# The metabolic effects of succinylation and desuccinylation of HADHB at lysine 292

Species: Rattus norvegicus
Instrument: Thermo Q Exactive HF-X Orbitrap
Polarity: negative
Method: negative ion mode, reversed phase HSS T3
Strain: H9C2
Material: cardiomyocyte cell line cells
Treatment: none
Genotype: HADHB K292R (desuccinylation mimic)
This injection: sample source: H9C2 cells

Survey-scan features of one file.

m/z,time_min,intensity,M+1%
462.300,7.03,1.2e7,26
433.141,7.03,7.2e6,25
165.040,7.04,6.6e7,-
283.137,7.04,1.1e7,14
149.009,7.04,9.2e6,-
83.024,7.05,1.0e7,-
199.169,7.06,9.0e7,13
253.126,7.06,1.2e7,13
295.228,7.08,1.6e7,23
159.938,7.08,6.8e6,-
249.149,7.09,1.5e7,-
250.144,7.10,7.2e7,15
277.165,7.11,2.5e7,19
301.165,7.11,8.7e6,24
337.187,7.11,8.3e6,27
361.186,7.11,5.6e6,26
106.040,7.13,2.1e8,5
107.035,7.13,2.0e7,-
145.051,7.13,1.4e7,-
131.035,7.13,1.1e7,-
83.024,7.13,1.0e7,-
130.040,7.13,9.0e6,-
133.051,7.13,6.6e6,-
157.051,7.13,6.0e6,-
299.258,7.14,1.5e7,18
370.279,7.15,1.9e7,25
311.167,7.16,2.8e7,20
309.173,7.16,1.5e7,15
439.337,7.16,1.2e7,-
440.342,7.16,7.9e6,33
379.314,7.18,4.7e7,-
380.319,7.18,3.1e7,31
106.040,7.19,9.7e7,6
145.050,7.19,7.5e6,-
299.202,7.19,5.6e6,24
297.242,7.23,3.0e7,20
519.250,7.23,7.4e6,31
543.294,7.23,6.3e6,34
215.198,7.24,6.0e7,15
353.201,7.27,6.3e6,21
293.178,7.29,2.2e7,16
250.144,7.29,1.0e7,18
199.169,7.29,9.7e6,16
301.218,7.29,7.2e6,21
107.043,7.30,5.4e6,-
311.294,7.32,5.8e6,26
325.185,7.34,2.9e7,21
239.059,7.38,4.0e7,16
223.027,7.38,2.2e7,17
165.040,7.38,8.7e6,-
327.232,7.42,2.1e7,25
271.228,7.42,1.9e7,17
337.205,7.42,6.3e6,13
229.214,7.43,2.1e8,15
106.040,7.43,9.8e7,-
227.201,7.44,5.7e7,20
107.035,7.44,1.2e7,-
145.051,7.44,6.3e6,-
463.011,7.48,5.6e6,18
303.232,7.50,2.7e7,22
339.198,7.50,1.7e7,-
83.024,7.50,1.1e7,-
407.248,7.52,1.3e7,33
299.026,7.52,6.2e6,27
253.217,7.53,2.8e7,18
389.289,7.54,1.6e7,25
365.246,7.54,6.3e6,25
329.249,7.55,2.2e7,24
301.218,7.55,1.6e7,23
429.049,7.57,6.4e6,16
119.034,7.58,5.6e6,-
279.232,7.59,1.5e8,20
365.244,7.64,3.3e7,21
389.289,7.64,2.6e7,22
722.513,7.64,1.1e7,47
241.216,7.66,4.9e7,15
165.040,7.72,2.9e7,-
305.248,7.72,5.7e6,21
149.009,7.72,5.7e6,-
267.233,7.73,9.9e6,12
106.040,7.74,2.6e8,6
107.035,7.74,1.9e7,-
145.051,7.74,1.6e7,9
131.035,7.74,1.3e7,-
83.024,7.74,1.1e7,4
130.040,7.74,9.2e6,7
157.051,7.74,6.3e6,-
133.051,7.74,6.0e6,-
119.034,7.74,6.0e6,-
351.186,7.78,2.1e7,-
352.184,7.78,5.8e6,-
239.059,7.80,3.5e7,17
223.027,7.80,2.2e7,15
313.079,7.80,1.1e7,-
311.294,7.81,1.4e7,22
305.248,7.82,6.8e6,23
145.051,7.85,1.5e7,-
131.035,7.85,1.3e7,-
130.040,7.85,1.1e7,-
331.265,7.85,8.9e6,26
157.051,7.85,8.1e6,-
133.051,7.85,6.2e6,-
120.056,7.85,5.9e6,-
118.040,7.85,5.8e6,-
172.062,7.85,5.5e6,-
585.510,7.91,1.7e7,40
365.245,7.91,1.3e7,21
255.232,7.92,8.1e8,17
511.473,7.92,2.8e7,39
107.035,7.92,2.4e7,-
299.258,7.92,1.3e7,21
119.034,7.92,5.4e6,-
106.040,7.96,1.7e8,6
145.051,7.96,1.8e7,-
131.035,7.96,1.4e7,-
130.040,7.96,5.6e6,-
157.051,7.96,5.6e6,-
537.487,7.98,8.3e6,41
83.024,8.00,8.0e6,-
281.249,8.01,5.0e8,20
563.504,8.01,1.6e7,35
106.040,8.05,2.4e8,6
145.051,8.05,1.8e7,-
131.035,8.05,1.6e7,-
130.040,8.05,1.0e7,-
157.051,8.05,7.9e6,-
133.051,8.05,6.6e6,-
172.062,8.05,6.0e6,-
119.034,8.05,6.0e6,-
171.067,8.05,5.7e6,-
118.040,8.05,5.5e6,-
393.277,8.09,1.3e7,23
417.321,8.09,1.2e7,23
613.543,8.09,5.7e6,38
145.051,8.12,1.4e7,6
131.035,8.12,1.1e7,-
746.509,8.19,8.1e6,51
393.277,8.26,2.5e7,21
722.513,8.26,1.2e7,46
748.527,8.28,1.4e7,45
351.288,8.28,8.1e6,24
750.543,8.28,6.1e6,45
106.040,8.32,1.0e8,6
145.051,8.32,9.5e6,-
83.024,8.32,7.4e6,-
106.040,8.44,2.0e8,6
107.035,8.44,1.5e7,5
145.051,8.44,1.3e7,9
131.035,8.44,1.1e7,-
130.040,8.44,7.4e6,-
133.051,8.44,5.9e6,-
157.051,8.44,5.7e6,9
83.024,8.46,9.2e6,-
313.079,8.47,1.9e7,-
165.040,8.47,1.6e7,-
91.021,8.47,6.5e6,-
239.059,8.48,9.9e6,17
269.249,8.53,4.9e7,18
417.321,8.53,2.2e7,24
393.277,8.53,1.1e7,21
295.263,8.53,1.0e7,20
106.040,8.56,1.4e8,6
145.051,8.58,1.0e7,-
131.035,8.58,8.5e6,6
89.023,8.58,6.2e6,-
130.040,8.60,5.9e6,-
283.265,8.67,6.6e8,20
567.533,8.67,3.0e7,42
319.240,8.67,6.4e6,19
365.266,8.74,7.1e7,-
748.526,8.74,3.1e7,44
309.278,8.74,2.8e7,20
134.046,8.74,2.5e7,-
722.513,8.74,2.3e7,44
746.508,8.74,1.8e7,53
750.542,8.74,1.8e7,37
886.556,8.74,1.6e7,-
89.023,8.74,1.1e7,-
774.545,8.74,1.1e7,42
509.289,8.74,9.5e6,-
132.867,8.74,8.6e6,-
134.864,8.74,8.5e6,-
745.501,8.74,8.0e6,-
401.327,8.74,7.9e6,-
483.273,8.74,7.9e6,-
720.495,8.74,7.6e6,33
772.526,8.74,6.8e6,50
287.993,8.74,6.7e6,-
112.936,8.74,6.6e6,-
776.559,8.74,5.9e6,31
771.513,8.74,5.4e6,-
819.514,8.74,5.4e6,65
141.015,8.75,4.9e8,-
314.978,8.75,1.1e7,-
299.005,8.75,8.6e6,-
201.024,8.75,8.6e6,-
766.540,8.75,7.6e6,57
396.982,8.75,6.5e6,-
464.313,8.75,5.9e6,-
316.977,8.75,5.6e6,-
232.975,8.76,7.1e7,9
217.002,8.76,3.9e7,-
236.970,8.76,2.4e7,10
235.973,8.76,1.4e7,-
231.979,8.76,1.0e7,-
408.938,8.76,6.2e6,-
459.227,8.76,5.6e6,48
325.185,8.76,5.3e6,21
761.579,8.77,1.8e7,45
128.035,8.77,1.6e7,6
818.595,8.77,1.5e7,45
208.930,8.77,1.2e7,7
790.559,8.77,1.0e7,47
816.575,8.77,7.1e6,41
844.607,8.77,6.4e6,46
792.570,8.77,5.8e6,38
281.249,8.80,9.1e6,21
78.958,8.80,7.3e6,-
114.055,8.84,5.7e6,9
89.023,8.85,2.0e7,-
87.008,8.85,8.0e6,-
160.841,8.86,6.1e6,-
162.838,8.87,5.8e6,-
89.023,8.92,2.3e7,-
158.938,8.92,1.0e7,12
201.956,8.92,1.0e7,9
116.928,8.94,1.9e8,-
117.928,8.94,2.1e7,8
114.933,8.94,9.7e6,-
547.958,8.95,1.0e7,14
87.008,8.97,8.6e6,-
89.023,8.99,2.4e7,-
87.008,9.02,9.4e6,-
181.009,9.06,6.2e6,-
89.023,9.10,2.7e7,-
89.023,9.22,2.8e7,-
87.008,9.25,1.1e7,-
89.023,9.40,3.4e7,-
87.008,9.40,1.1e7,-
83.024,9.41,7.2e6,-
83.024,9.46,7.5e6,5
89.023,9.52,3.3e7,-
89.023,9.62,3.6e7,-
87.008,9.62,1.2e7,-
89.023,9.72,3.6e7,-
87.008,9.84,1.2e7,-
